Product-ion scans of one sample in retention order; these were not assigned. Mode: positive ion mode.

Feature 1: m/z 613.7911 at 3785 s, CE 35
strong (>30%): 594.4789 485.0055
medium (5-30%): 331.4323 328.5613

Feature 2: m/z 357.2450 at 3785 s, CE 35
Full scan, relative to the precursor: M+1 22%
strong (>30%): 339.2995
medium (5-30%): 338.3595 321.3822 126.8937 108.9987 256.2916 340.0175
weak (<5%): 329.1131 202.9037 241.0215 229.0078 146.9420

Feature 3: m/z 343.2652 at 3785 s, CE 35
strong (>30%): 325.2441
weak (<5%): 307.1994 326.1056 294.1035

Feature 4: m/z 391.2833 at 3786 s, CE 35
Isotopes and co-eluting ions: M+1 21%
strong (>30%): 279.8502 150.0526 356.9593 179.1417 261.0364 361.3867 167.0765 290.1988 150.9960
medium (5-30%): 374.4619 279.0429 148.8488 329.1603 141.1369 216.1382 241.1971

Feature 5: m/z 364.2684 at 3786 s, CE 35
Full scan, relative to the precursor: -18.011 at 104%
strong (>30%): 346.3231 168.9670 195.1985
medium (5-30%): 295.0645 336.8021 327.8947 329.3311 318.1815 263.0013 231.1728

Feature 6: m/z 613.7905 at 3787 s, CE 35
strong (>30%): 595.2332 521.6465 509.6870
medium (5-30%): 559.0403 462.3619 577.7885

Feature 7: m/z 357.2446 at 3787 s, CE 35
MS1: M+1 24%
strong (>30%): 339.3992
medium (5-30%): 289.1385
weak (<5%): 315.9140 226.8990 270.1512 303.3589 151.1017 295.2149

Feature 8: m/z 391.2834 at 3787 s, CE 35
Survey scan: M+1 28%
strong (>30%): 374.1216 150.0208 280.1808 375.2115
medium (5-30%): 351.3677 167.0264 343.0960 148.9514 205.1956 175.0072 225.1851 293.2275 136.9806 305.3566 197.0405 233.0193 157.0144 356.9576

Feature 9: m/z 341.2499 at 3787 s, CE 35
strong (>30%): 323.2797
weak (<5%): 215.2715 305.1248 231.0565 143.0858

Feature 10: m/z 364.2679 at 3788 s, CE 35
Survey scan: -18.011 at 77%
strong (>30%): 346.0509 341.8206 315.3288
medium (5-30%): 157.0247 322.2475 116.1117 123.1410 136.8792 311.1161 269.9952 141.1758 129.0180 200.9682 304.9007 110.8975 291.9375 349.9404 349.1795

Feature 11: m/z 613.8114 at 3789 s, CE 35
strong (>30%): 596.3677 600.4380 595.1902 371.8432 557.3624
medium (5-30%): 505.4570 569.8823 284.2413 467.8130 425.0514 575.5692 553.2806 421.4786 542.1738

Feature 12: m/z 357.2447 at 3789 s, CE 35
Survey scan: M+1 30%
strong (>30%): 339.2696
medium (5-30%): 216.0350 321.2912 245.1534
weak (<5%): 208.9511 105.1253 235.2651 175.1075

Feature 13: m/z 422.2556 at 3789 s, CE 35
strong (>30%): 337.3989 386.8741 376.8181 405.1826 404.2634 284.9069 355.4261 383.7360 373.1804 252.9808 193.1122 265.2743 279.2278 283.1520 187.0280 229.0912
medium (5-30%): 311.1195 173.0030

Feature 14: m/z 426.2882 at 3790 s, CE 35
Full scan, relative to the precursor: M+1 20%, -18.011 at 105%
strong (>30%): 408.2031 409.4004 385.0591 380.1789
medium (5-30%): 381.4016 149.1254 389.8426 352.0814 143.0891 205.7567 414.8457 293.3539 324.3333
weak (<5%): 372.7467

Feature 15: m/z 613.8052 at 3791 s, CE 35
strong (>30%): 595.6691 525.6828 313.0091
medium (5-30%): 508.8932 592.4075 442.7073 581.2889 541.7565 596.9168 573.1987 419.1011 479.2115

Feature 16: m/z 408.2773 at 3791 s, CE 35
strong (>30%): 316.6347 303.5898 251.2959
medium (5-30%): 391.4861

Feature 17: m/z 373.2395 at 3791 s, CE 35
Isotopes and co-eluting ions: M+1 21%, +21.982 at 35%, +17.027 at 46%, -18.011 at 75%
strong (>30%): 355.2373 279.1981 337.2104
medium (5-30%): 326.7968 332.2181 341.2795 310.7910 225.0690 315.2881 303.2069 265.2830 340.3239 156.8408 213.9948 242.1944 270.8803 141.1636 273.1898

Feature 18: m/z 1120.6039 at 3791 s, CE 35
strong (>30%): 878.1019 887.9963 775.9852 778.1424 1103.2135
medium (5-30%): 1061.4880 1041.4823 889.6219 551.2710

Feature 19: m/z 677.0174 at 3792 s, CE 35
strong (>30%): 587.0320 649.5018 633.3499 437.8176
medium (5-30%): 311.3212 375.9902

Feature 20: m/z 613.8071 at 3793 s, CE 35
strong (>30%): 478.5803 294.2974

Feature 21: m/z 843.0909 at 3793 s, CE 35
strong (>30%): 815.0037 717.2446 825.2948
medium (5-30%): 500.2040 821.8865 558.1891 747.4134

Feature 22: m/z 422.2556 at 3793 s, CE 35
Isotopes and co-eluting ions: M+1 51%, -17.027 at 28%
strong (>30%): 403.4759 405.1302 133.0055 390.9628 264.9362 304.3491 293.2446 377.1285 175.1478 219.0570 319.3430 362.3094 387.2133 337.1501 299.3681 198.8604
medium (5-30%): 237.1663 253.0167

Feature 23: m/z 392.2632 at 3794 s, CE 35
strong (>30%): 149.0240 169.0010 280.2495 356.4405 188.9603 279.0730
medium (5-30%): 335.0175

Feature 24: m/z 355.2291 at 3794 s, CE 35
strong (>30%): 337.2918
medium (5-30%): 313.8150 327.2672 298.0402 261.2551 319.0748
weak (<5%): 225.2048 199.0201 285.0126 331.8563 269.2017

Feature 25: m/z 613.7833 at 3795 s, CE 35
strong (>30%): 595.5191 575.3027 586.7539 594.7297 429.3933 578.5174 596.3974 458.1052
medium (5-30%): 604.7352 311.2952 541.3566 519.1261 567.4417 552.9233 299.1433 539.3882 555.2413 309.2381

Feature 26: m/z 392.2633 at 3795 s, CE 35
strong (>30%): 148.9674 280.1646 342.8363 193.1281 233.0492
medium (5-30%): 197.0365 374.2502 221.0798 279.2892 352.9104 239.0547 313.0602 263.1839 356.8922
weak (<5%): 315.0917 215.2162 246.0821 307.1110

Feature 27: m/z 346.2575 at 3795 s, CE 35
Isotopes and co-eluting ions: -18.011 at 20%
strong (>30%): 328.0798 297.0844 293.2906
medium (5-30%): 311.2551 275.1622 183.0258 328.7203 179.0010 302.1036 243.1481 315.1292 106.9436 239.1078 216.9782 161.0703 227.0279 285.0373 300.1711

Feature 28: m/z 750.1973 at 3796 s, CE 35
strong (>30%): 722.5480 714.2840 637.9619 732.6166 591.3646 422.0848
medium (5-30%): 709.5367

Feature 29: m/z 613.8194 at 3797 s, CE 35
strong (>30%): 546.4860 568.9283 599.4244 555.7045 427.2188 483.4833 605.1381 570.8618 594.9113 611.6661 551.9868
medium (5-30%): 328.0706 428.0706 572.4451 583.2954

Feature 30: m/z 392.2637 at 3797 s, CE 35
strong (>30%): 149.0012 374.0517 348.2654 150.0342 368.7037
medium (5-30%): 279.8955 291.2865 299.0792 357.4071 166.1666 356.3959 320.1137 168.9100 374.8351 316.3094 247.8557 195.0011 226.0816

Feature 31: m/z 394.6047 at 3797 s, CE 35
strong (>30%): 377.3343
medium (5-30%): 376.1761 349.2065 358.9520
weak (<5%): 247.1563 327.1741 281.2612 328.9822 307.9084 365.3044 331.0734 185.1355 379.0359 236.7957 343.3995 358.1699 280.1285 258.2352

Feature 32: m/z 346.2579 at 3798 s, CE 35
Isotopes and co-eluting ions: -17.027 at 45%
strong (>30%): 264.7380 314.9456 331.2283 113.1406 304.7244 328.2657 176.8598 301.0005 172.9649 247.0475 271.0166 297.1673 179.2119
medium (5-30%): 310.8736 206.1456 289.1194 235.0595

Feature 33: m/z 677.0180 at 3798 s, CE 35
strong (>30%): 574.1063 603.2916 567.2663 658.6916
medium (5-30%): 659.3833 449.1921

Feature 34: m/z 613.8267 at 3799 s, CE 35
strong (>30%): 530.9275 371.3685 579.0108
medium (5-30%): 524.7381 426.1071 554.9937

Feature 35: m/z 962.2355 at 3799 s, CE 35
strong (>30%): 647.0569 859.0236

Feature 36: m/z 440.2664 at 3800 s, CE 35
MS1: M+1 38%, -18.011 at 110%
strong (>30%): 422.2468 350.7977 385.2965 155.0653 404.9861 369.1555 301.9644 345.0367 328.0092 307.3123 387.2008 311.1316
medium (5-30%): 355.1459 391.3363 169.0506 174.7962 352.0644 381.4409

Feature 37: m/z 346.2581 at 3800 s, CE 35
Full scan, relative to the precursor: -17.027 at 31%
strong (>30%): 328.4077 337.3185 167.1882 311.2923 297.1925 314.8421 154.9454
medium (5-30%): 239.0927 279.0944 301.1417 272.9834 117.1154 235.2550 329.1689

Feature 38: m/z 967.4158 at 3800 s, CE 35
strong (>30%): 948.7200 938.0820
medium (5-30%): 875.5616

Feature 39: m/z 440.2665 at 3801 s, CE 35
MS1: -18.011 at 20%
strong (>30%): 421.9767 325.0515 339.3603 387.0257 355.7574 388.7388 329.3792 369.3169
medium (5-30%): 431.8744 207.2102 181.9965 185.0979 279.0999 404.4947 405.1993 300.1356 354.0131 183.0486

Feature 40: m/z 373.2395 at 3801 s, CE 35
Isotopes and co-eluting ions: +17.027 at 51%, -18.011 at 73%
strong (>30%): 355.1918 279.3398
medium (5-30%): 356.1989 281.2588 337.3469 204.2546 324.0185 144.9301 200.7606 131.0203 308.9437 255.0540 155.0457 229.1010 342.7866
weak (<5%): 332.2407 337.9864 299.3421

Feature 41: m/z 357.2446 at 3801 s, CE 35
strong (>30%): 341.2852
medium (5-30%): 323.3622 327.6545 293.3423 200.8867 265.1573
weak (<5%): 331.8995 305.3745 124.9112 212.2614 133.1200 314.1111 339.3370 313.2214 316.8230

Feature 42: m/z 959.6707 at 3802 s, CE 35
strong (>30%): 911.3090 428.9692
medium (5-30%): 864.2678

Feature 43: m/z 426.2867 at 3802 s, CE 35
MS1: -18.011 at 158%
strong (>30%): 409.1616 408.1539
medium (5-30%): 390.1419 386.3287 382.0506 337.1881 339.2405 417.4370 384.4753 239.2481 377.4572 405.0357 279.9818 367.4190 398.4705 369.2627 165.1778 378.1432

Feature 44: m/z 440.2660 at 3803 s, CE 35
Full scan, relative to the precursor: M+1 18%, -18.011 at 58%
strong (>30%): 422.2592 353.2206 160.9419 398.8529 283.1542 406.0338 396.1520
medium (5-30%): 381.2979 351.2800 416.6817 341.8603 339.2255 299.0137 194.9929 193.1394 405.1877 161.9407 311.0565

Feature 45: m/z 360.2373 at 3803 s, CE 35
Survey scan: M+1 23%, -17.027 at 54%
strong (>30%): 324.8115 289.2406 341.3899 253.1651 324.0494 211.0779 231.1224 328.7156 329.3448 217.1740
medium (5-30%): 293.1898 213.0616 307.0264 319.3778 169.0066 265.2908 193.1918 153.1066

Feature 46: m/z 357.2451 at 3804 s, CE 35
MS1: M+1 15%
strong (>30%): 341.2993
medium (5-30%): 251.2151 323.2742 310.1315
weak (<5%): 301.1876 285.2577 322.0640 245.0402 264.9916 316.0445 330.9292 290.6916 172.9765 317.9044 229.8875 145.0659

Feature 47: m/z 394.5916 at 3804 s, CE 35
strong (>30%): 377.3843 376.1640
medium (5-30%): 171.8397 366.1679 271.1127 358.2266 328.8556 353.2076 331.2535 304.9054 359.0086 351.2546 147.0041 195.1009 341.2999
weak (<5%): 221.2032 152.9715 327.0925

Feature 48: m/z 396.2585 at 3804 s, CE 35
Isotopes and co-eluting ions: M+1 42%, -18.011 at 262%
strong (>30%): 378.3460 379.7252
medium (5-30%): 277.8181 290.1207

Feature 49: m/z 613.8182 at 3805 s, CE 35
strong (>30%): 596.5476 567.9370 595.6617 577.1707 298.0620 419.1803
medium (5-30%): 502.4766 293.0621 537.7430 573.3006 459.0652 297.2442 578.3585 412.4515 598.4099 579.1126 554.1290 591.2183

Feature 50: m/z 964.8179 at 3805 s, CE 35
strong (>30%): 931.1951 860.1584 693.4317 902.2300 369.4289
medium (5-30%): 685.1890

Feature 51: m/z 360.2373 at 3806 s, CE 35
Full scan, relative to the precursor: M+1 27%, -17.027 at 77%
strong (>30%): 325.2203 342.1306 343.0285 237.8861 329.2650
medium (5-30%): 235.2189 311.3159 289.3571 239.2411 232.9990 199.1033 143.0588 165.0784 236.9829 275.3241 266.3275 319.1331 307.3514

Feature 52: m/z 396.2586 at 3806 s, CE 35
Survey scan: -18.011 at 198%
strong (>30%): 378.4645 377.8535 322.0946 379.2359 350.1093 331.3506
medium (5-30%): 347.3018 217.0823 155.0927 199.1923 197.1971 252.1037 327.3547 365.2168 187.1515 213.2540 241.2776 309.2575

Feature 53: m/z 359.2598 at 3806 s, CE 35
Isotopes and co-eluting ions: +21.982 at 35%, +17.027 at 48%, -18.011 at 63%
strong (>30%): 341.2299 323.6836
medium (5-30%): 342.2719 316.7692 255.0115
weak (<5%): 135.0450 187.1696

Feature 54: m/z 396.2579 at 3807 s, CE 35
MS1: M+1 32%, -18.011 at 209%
strong (>30%): 378.4426
medium (5-30%): 360.8310 315.1228 190.0106 379.3447 163.1777 353.3648 359.2451 271.1672 346.9362 380.3730 262.1016 189.0375 277.9230 199.2248
weak (<5%): 376.0956 276.7653 180.9272

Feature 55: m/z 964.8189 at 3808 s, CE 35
strong (>30%): 901.3599 921.2654

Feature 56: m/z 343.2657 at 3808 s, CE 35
strong (>30%): 325.2708
medium (5-30%): 307.1968
weak (<5%): 326.0944

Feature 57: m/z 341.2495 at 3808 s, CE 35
strong (>30%): 323.2579
medium (5-30%): 161.1976
weak (<5%): 323.9373 147.1242 267.1147 173.0925 294.8959 271.0348 217.1612 211.1516

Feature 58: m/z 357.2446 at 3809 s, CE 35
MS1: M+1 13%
strong (>30%): 339.2427
medium (5-30%): 321.1178
weak (<5%): 315.8334 297.3336 263.2910

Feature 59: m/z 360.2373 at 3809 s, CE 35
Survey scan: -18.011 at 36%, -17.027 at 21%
strong (>30%): 342.2267 324.9697 94.0381 289.2393 311.1924
medium (5-30%): 319.3852 255.2286 122.1547 167.1810 204.2269 250.9977 316.1380 231.2542 278.9825 200.9190 169.1452 297.7423 252.9245

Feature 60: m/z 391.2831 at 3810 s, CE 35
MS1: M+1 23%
strong (>30%): 149.9053 149.1104 375.2480 334.1559
medium (5-30%): 351.1964 166.8231 123.0645 238.8126 356.8647 167.9117

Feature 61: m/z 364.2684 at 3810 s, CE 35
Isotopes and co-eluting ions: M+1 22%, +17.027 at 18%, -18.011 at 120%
strong (>30%): 328.2284 347.0721 328.8798 140.8266 305.2334 355.3669 127.0249 345.6885 164.9962 209.1543 348.3031 268.9012 310.9800
medium (5-30%): 277.3091 322.9583 215.2321 207.9731 350.0398

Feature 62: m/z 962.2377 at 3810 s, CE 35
strong (>30%): 943.9761 679.7354 750.5607 876.8144 816.1926

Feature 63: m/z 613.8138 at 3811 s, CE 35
strong (>30%): 595.4072 426.2876
medium (5-30%): 529.8043 552.4672 481.1601 520.4299

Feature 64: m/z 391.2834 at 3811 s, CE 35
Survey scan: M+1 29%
strong (>30%): 149.0844 280.0649
medium (5-30%): 356.9130 343.3484 279.0609 149.9801 165.1819 155.0227 173.1589 168.8046 375.3421 270.8855 121.1533 186.8956 229.1411 128.9836 190.9160 151.0035

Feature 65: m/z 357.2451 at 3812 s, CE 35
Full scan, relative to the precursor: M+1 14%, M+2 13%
strong (>30%): 339.2509
weak (<5%): 321.3984 303.0361 316.0750

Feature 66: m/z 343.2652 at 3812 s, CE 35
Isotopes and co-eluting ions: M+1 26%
strong (>30%): 325.3114
weak (<5%): 306.9132 308.2028 227.0840

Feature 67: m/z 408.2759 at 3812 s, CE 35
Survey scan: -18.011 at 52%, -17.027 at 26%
strong (>30%): 390.4778 358.6909 391.7195 166.0482
medium (5-30%): 192.9937 167.0499 372.9326 367.1015 243.0515 255.1425 126.8349

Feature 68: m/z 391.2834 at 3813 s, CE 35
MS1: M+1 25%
strong (>30%): 148.9262 343.1684 150.0238
medium (5-30%): 357.2206 375.1395 374.2554 173.1297 218.9803 167.0769 215.0298 239.2100 273.1240 235.2145 340.8096 304.2831 327.1374 299.0305 127.0614

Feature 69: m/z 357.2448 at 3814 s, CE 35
strong (>30%): 339.2975
medium (5-30%): 321.3043
weak (<5%): 245.2769 263.2188 303.0181 325.7392 315.7635 261.1222 188.7991 259.0989

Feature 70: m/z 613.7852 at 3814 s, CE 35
strong (>30%): 591.0045 596.4921 398.1270 561.6807
medium (5-30%): 508.3125 470.0568 572.1592 585.7850 543.1205

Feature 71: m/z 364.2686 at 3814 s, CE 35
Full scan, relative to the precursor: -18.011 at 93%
strong (>30%): 346.3242 315.0465
medium (5-30%): 328.1756 347.3762 239.1085 251.1022 280.8832 151.8298 296.8638 320.2358 355.3331 280.0584 160.9174 319.1033 327.2963 212.9158 292.2546 169.0847

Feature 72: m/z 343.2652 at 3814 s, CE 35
strong (>30%): 325.2212
weak (<5%): 308.2243 302.0663

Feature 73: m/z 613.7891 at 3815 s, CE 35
strong (>30%): 605.0954 509.4645 595.3499 567.3328
medium (5-30%): 479.1026 537.3290 514.0127 596.2465 508.5427 481.2520 364.8712 573.8632

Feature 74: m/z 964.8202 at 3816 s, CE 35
strong (>30%): 859.2626 956.3339
medium (5-30%): 607.6733 750.5521

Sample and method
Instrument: LTQ-FT (Thermo Fisher Scientific)
Sample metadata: blank or medium control
Dataset: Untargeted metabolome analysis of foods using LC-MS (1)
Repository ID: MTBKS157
